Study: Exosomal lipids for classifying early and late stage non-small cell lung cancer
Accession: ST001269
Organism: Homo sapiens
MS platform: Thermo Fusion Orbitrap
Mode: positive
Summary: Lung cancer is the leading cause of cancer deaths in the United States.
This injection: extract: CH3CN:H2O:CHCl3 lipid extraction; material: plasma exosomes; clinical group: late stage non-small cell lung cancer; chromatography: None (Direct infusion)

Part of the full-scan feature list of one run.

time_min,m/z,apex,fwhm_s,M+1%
3.74,280.263,9.3e4,75,-
3.74,384.223,9.2e4,70,-
3.74,255.123,8.9e4,38,-
3.74,286.201,8.8e4,54,-
3.74,430.265,8.3e4,91,-
3.74,696.438,8.2e4,38,-
3.74,518.317,8.1e4,108,-
3.74,688.551,8.1e4,65,-
3.83,529.462,2.5e6,54,37
3.83,473.399,4.6e5,59,30
3.83,327.201,3.8e5,70,-
3.83,694.496,3.2e5,59,38
3.83,180.138,2.8e5,43,-
3.83,606.546,2.5e5,59,41
3.83,203.143,2.0e5,48,-
3.83,793.609,1.7e5,43,-
3.83,923.746,1.7e5,70,52
3.83,253.143,1.5e5,43,-
3.83,193.159,1.3e5,59,-
3.83,349.178,1.2e5,27,-
3.83,233.154,1.2e5,38,-
3.83,584.473,1.1e5,70,-
3.83,701.410,1.1e5,140,-
3.83,404.329,1.0e5,27,-
3.83,197.117,9.7e4,27,-
3.83,522.452,8.6e4,38,-
4.10,214.065,1.0e3,70,-
4.10,202.070,3.1e2,65,-
4.20,202.075,1.4e3,65,-
4.20,202.074,1.1e3,65,-
4.20,1213.018,7.3e2,29,-
4.20,776.327,5.3e2,29,-
4.20,345.035,4.9e2,29,-
4.20,201.969,4.2e2,53,-
4.20,1584.344,3.5e2,29,-
4.30,201.070,1.9e3,29,23
4.30,202.109,5.3e2,47,-
4.30,205.088,4.7e2,65,-
4.30,190.078,3.2e2,35,-
4.40,202.078,6.1e5,35,-
4.40,203.085,6.7e4,23,-
4.40,1213.091,1.2e3,47,-
4.40,1213.035,1.2e3,29,-
4.40,345.058,6.8e2,59,-
4.40,1213.100,6.3e2,59,-
4.40,1213.149,6.2e2,47,-
4.40,178.078,5.4e2,65,-
4.40,187.103,3.3e2,59,-
4.40,187.101,3.3e2,23,-
4.40,191.086,2.7e2,47,-
4.50,189.070,4.2e3,70,-
4.50,345.052,5.2e2,41,-
4.50,202.084,2.7e2,59,-
4.59,202.078,6.1e5,23,-
4.59,218.073,6.4e2,59,-
4.69,215.073,2.0e3,70,18
4.69,1213.126,6.9e2,47,-
4.69,1213.138,6.4e2,47,-
4.69,202.047,3.2e2,65,-
4.79,201.070,2.2e3,41,-
4.79,202.081,1.2e3,70,-
4.79,1212.621,1.2e3,35,-
4.89,202.078,5.9e5,18,-
4.89,204.089,1.2e4,35,-
4.89,219.080,4.8e2,65,-
4.99,205.097,1.4e3,70,-
4.99,192.093,1.0e3,70,-
5.08,202.080,1.4e3,18,-
5.08,1212.720,1.3e3,35,-
5.08,200.062,1.2e3,35,-
5.08,190.065,8.7e2,70,-
5.28,399.251,5.7e6,33,20
5.28,326.378,3.5e6,27,22
5.28,332.331,2.6e6,33,23
5.28,304.300,2.1e6,27,21
5.28,498.400,1.8e6,33,23
5.28,298.347,1.7e6,27,19
5.28,502.374,1.4e6,27,23
5.28,470.369,8.3e5,54,21
5.28,270.316,7.7e5,81,-
5.28,342.373,3.8e5,27,-
5.28,230.248,3.2e5,33,-
5.28,386.186,2.9e5,17,-
5.28,682.547,2.9e5,22,-
5.28,402.233,2.6e5,38,-
5.28,456.335,1.8e5,33,-
5.28,434.322,1.7e5,38,-
5.28,348.326,1.7e5,49,-
5.28,618.348,1.1e5,27,-
5.37,528.411,2.0e6,33,25
5.37,484.384,2.0e6,38,23
5.37,572.437,1.8e6,38,26
5.37,542.426,1.7e6,38,27
5.37,586.453,1.6e6,38,29
5.37,590.426,1.6e6,27,30
5.37,440.358,1.6e6,38,19
5.37,546.400,1.6e6,33,28
5.37,616.463,1.5e6,54,32
5.37,634.453,1.5e6,22,32
5.37,454.374,1.5e6,38,22
5.37,630.479,1.4e6,38,29
5.37,678.479,1.3e6,33,32
5.37,674.505,1.2e6,54,29
5.37,660.489,1.2e6,38,29
5.37,722.505,1.0e6,38,33
5.37,458.348,1.0e6,27,23
5.37,514.395,8.7e5,38,24
5.37,550.629,8.6e5,38,43
5.37,558.421,8.5e5,38,23
5.37,410.348,8.5e5,27,18
5.37,353.136,8.0e5,38,16
5.37,704.516,7.8e5,38,35
5.37,548.504,7.5e5,16,-
5.37,718.531,7.3e5,38,32
5.37,396.332,7.0e5,27,14
5.37,602.448,7.0e5,38,26
5.37,526.431,6.9e5,33,25
5.37,570.458,6.7e5,38,28
5.37,614.484,6.4e5,33,31
5.37,766.531,6.3e5,27,34
5.37,426.343,6.2e5,38,21
5.37,419.316,6.0e5,54,25
5.37,413.230,5.8e5,38,-
5.37,482.405,5.7e5,38,22
5.37,427.378,5.7e5,38,23
5.37,658.510,5.6e5,38,32
5.37,343.188,5.5e5,33,-
5.37,646.474,5.4e5,54,28
5.37,360.363,5.1e5,27,-
5.37,365.105,4.9e5,70,-
5.37,702.536,4.9e5,38,32
5.37,748.542,4.6e5,54,39
5.37,762.558,4.5e5,38,37
5.37,638.520,4.4e5,22,30
5.37,414.321,3.9e5,27,-
5.37,438.379,3.8e5,38,-
5.37,690.500,3.7e5,54,30
5.37,594.494,3.6e5,27,35
5.37,512.416,3.6e5,33,21
5.37,444.405,3.4e5,38,23
5.37,556.442,3.4e5,38,27
5.37,468.390,3.4e5,38,-
5.37,299.162,3.2e5,38,-
5.37,600.468,3.2e5,49,-
5.37,340.357,3.0e5,60,-
5.37,746.563,3.0e5,33,38
5.37,810.557,3.0e5,27,52
5.37,608.385,2.9e5,60,-
5.37,905.834,2.8e5,16,-
5.37,468.353,2.8e5,33,-
5.37,644.494,2.7e5,38,26
5.37,446.260,2.6e5,33,-
5.37,498.364,2.6e5,54,-
5.37,512.379,2.5e5,54,-
5.37,490.286,2.5e5,38,-
5.37,556.406,2.5e5,38,-
5.37,792.568,2.4e5,44,42
5.37,415.246,2.3e5,38,39
5.37,454.338,2.3e5,38,-
5.37,806.584,2.3e5,38,48
5.37,790.589,2.1e5,38,-
5.37,688.500,2.1e5,44,-
5.37,734.526,2.1e5,54,36
5.37,600.432,2.1e5,54,-
5.37,424.327,2.0e5,38,-
5.37,540.447,2.0e5,38,-
5.37,584.473,2.0e5,27,-
5.37,424.363,2.0e5,38,-
5.37,314.342,2.0e5,54,-
5.37,496.421,1.9e5,38,-
5.37,688.521,1.8e5,54,-
5.37,534.312,1.7e5,33,-
5.37,644.458,1.7e5,60,-
5.37,732.547,1.7e5,49,-
5.37,550.468,1.6e5,33,-
5.37,382.316,1.6e5,33,-
5.37,441.298,1.6e5,54,-
5.37,854.584,1.6e5,38,44
5.37,449.360,1.6e5,54,-
5.37,665.272,1.6e5,27,-
5.37,471.340,1.6e5,54,-
5.37,410.311,1.5e5,27,-
5.37,402.228,1.5e5,27,-
5.37,652.412,1.5e5,60,-
5.37,628.500,1.5e5,33,-
5.37,672.526,1.4e5,38,-
5.37,312.326,1.4e5,60,-
5.37,726.573,1.4e5,38,-
5.37,427.314,1.4e5,60,-
5.37,522.597,1.4e5,32,-
5.37,379.305,1.3e5,54,-
5.37,836.594,1.3e5,54,-
5.37,688.484,1.3e5,38,-
5.37,346.310,1.3e5,44,-
5.37,584.437,1.3e5,49,-
5.37,756.635,1.3e5,44,-
5.37,554.463,1.3e5,65,-
5.37,578.338,1.3e5,44,-
5.37,526.395,1.3e5,60,-
5.37,496.385,1.3e5,38,-
5.37,570.421,1.2e5,54,-
5.37,405.301,1.2e5,60,-
5.37,482.369,1.2e5,60,-
5.37,478.348,1.2e5,65,-
5.37,384.217,1.2e5,27,-
5.37,850.610,1.2e5,38,-
5.37,540.411,1.2e5,38,-
5.37,393.321,1.2e5,27,-
5.37,642.515,1.2e5,49,-
5.37,348.181,1.2e5,38,-
5.37,834.615,1.1e5,44,-
5.37,452.395,1.1e5,33,-
5.37,778.552,1.1e5,38,-
5.37,413.266,1.1e5,48,-
5.37,683.283,1.1e5,33,-
5.37,371.146,1.0e5,60,-
5.37,628.463,1.0e5,44,-
5.37,614.448,1.0e5,38,-
5.37,776.573,1.0e5,49,-
5.37,716.552,9.7e4,60,-
5.37,433.331,9.3e4,114,-
5.37,320.295,9.2e4,44,-
5.37,672.489,9.2e4,49,-
5.37,696.438,8.6e4,49,-
5.37,658.474,8.2e4,49,-
5.37,898.610,8.2e4,33,-
5.37,604.406,8.0e4,33,-
5.37,284.295,7.9e4,178,-
5.37,822.579,7.6e4,27,-
5.37,880.620,7.3e4,27,-
5.37,554.426,7.2e4,27,-
5.46,449.327,1.3e5,60,-
5.46,598.489,1.1e5,44,-
5.46,440.322,9.6e4,60,-
5.46,510.437,9.6e4,44,-
5.46,369.110,8.5e4,48,-
5.46,354.337,7.5e4,151,-
5.46,716.516,7.3e4,33,-
5.55,216.923,8.4e4,92,-
5.55,414.296,5.9e4,44,-
5.64,850.786,3.9e5,32,-
5.64,1212.948,9.1e4,49,-
5.64,824.770,8.4e4,145,-
5.64,664.103,8.1e4,43,-
5.73,907.772,2.9e5,38,-
5.73,649.466,1.3e5,81,-
5.73,1212.920,9.3e4,65,-
5.73,678.779,6.4e4,54,-
5.82,1212.937,1.2e5,65,-
5.91,881.757,2.4e5,48,-
5.91,412.309,7.4e4,38,-
6.00,647.459,1.3e6,102,43
6.00,848.770,4.4e5,258,-
6.00,761.588,4.0e5,59,-
6.00,923.746,2.4e5,97,-
6.00,765.578,1.1e5,43,-
6.00,271.319,8.3e4,92,-
6.00,462.291,5.6e4,65,-
6.09,424.282,6.2e4,183,-
6.18,288.922,7.5e4,221,-
6.18,513.593,6.3e4,65,-
6.36,229.272,5.0e4,172,-
6.45,173.449,1.4e5,92,-
6.45,879.820,1.3e5,113,-
6.45,926.817,8.5e4,92,-
6.54,620.412,6.5e4,59,-
6.54,894.703,6.0e4,172,-
6.54,156.138,5.9e4,38,-
6.63,524.599,5.2e4,81,-
6.71,920.719,7.3e4,275,-
6.71,785.653,5.4e4,65,-
6.80,877.805,1.0e6,205,-
6.80,898.786,9.7e5,302,-
6.80,761.588,4.2e5,102,-
6.80,701.410,1.5e5,188,-
6.80,897.731,1.4e5,140,-
6.80,430.265,4.8e4,54,-
6.80,711.548,4.8e4,70,-
6.89,881.757,2.8e5,38,-
6.89,546.365,9.6e4,32,-
6.89,1212.875,6.4e4,54,-
6.89,898.799,5.2e4,38,-
6.98,535.355,5.8e4,81,-
6.98,415.254,5.5e4,97,-
6.98,337.329,5.1e4,54,-
7.16,845.742,4.3e4,32,-
7.25,925.758,5.1e4,108,-
7.25,958.880,4.7e4,27,-
7.25,271.154,4.0e4,70,-
7.34,546.364,5.4e4,48,-
7.34,696.847,4.2e4,38,-
7.52,881.757,2.4e5,38,-
7.52,694.496,1.1e5,215,-
7.52,436.870,5.5e4,48,-
7.61,356.069,4.1e4,97,-
7.70,731.741,3.8e4,43,-
7.79,223.096,5.0e4,75,-
7.79,269.175,4.6e4,59,-
7.79,684.203,4.4e4,43,-
7.79,332.316,4.1e4,32,-
7.88,513.593,6.4e4,32,-
7.97,524.348,6.6e4,48,-
7.97,216.159,4.7e4,65,-
8.06,761.588,3.7e5,48,-
8.06,905.757,3.6e5,183,-
8.06,591.061,5.3e4,140,-
8.06,902.729,5.2e4,75,-
8.06,429.089,5.0e4,102,-
8.06,697.611,4.6e4,54,-
8.06,386.238,3.9e4,54,-
8.15,958.880,4.9e4,43,-
8.15,360.238,4.6e4,129,-
8.15,697.658,4.5e4,27,-
8.15,744.554,4.3e4,86,-
8.15,701.559,4.2e4,70,-
8.15,531.690,3.9e4,38,-
8.24,566.570,5.5e4,59,-
8.24,920.770,4.6e4,151,-
8.24,818.723,4.2e4,70,-
8.33,635.087,4.4e4,81,-
8.33,898.798,4.1e4,54,-
8.33,854.584,4.1e4,81,-
8.42,719.854,4.0e4,54,-
8.78,369.199,4.1e4,108,-
8.78,558.857,3.5e4,38,-
8.87,669.180,5.0e4,86,-
8.87,238.144,4.1e4,140,-
8.87,703.867,3.9e4,38,-
8.87,805.555,3.4e4,38,-
9.05,635.880,4.2e4,48,-
9.14,605.736,6.3e4,43,-
9.14,191.107,5.3e4,86,-
9.14,216.159,4.9e4,54,-
9.14,531.408,4.7e4,151,-
9.14,594.509,4.5e4,48,-
9.14,278.211,3.9e4,65,-
9.14,228.232,3.9e4,38,-
9.14,258.170,3.8e4,75,-
9.14,491.410,3.5e4,32,-
9.23,522.452,5.4e4,22,-
9.32,524.599,6.4e4,43,-
9.32,391.230,5.1e4,232,-
9.32,1001.792,5.1e4,43,-
9.32,301.205,4.7e4,54,-
9.32,253.143,4.3e4,43,-
9.32,518.317,4.2e4,59,-
9.32,227.164,4.2e4,32,-
9.32,299.314,3.8e4,65,-
9.41,742.575,4.4e4,38,-
9.50,1212.736,6.2e4,65,-
9.50,636.556,4.6e4,97,-
9.59,767.535,5.0e4,65,-
9.59,793.609,4.4e4,65,-
9.59,337.329,4.0e4,70,-
9.77,876.570,3.6e4,43,-
9.86,1212.844,5.7e4,32,-
9.86,505.174,4.9e4,70,-
10.13,761.588,3.9e5,97,-
10.21,903.821,1.4e6,318,-
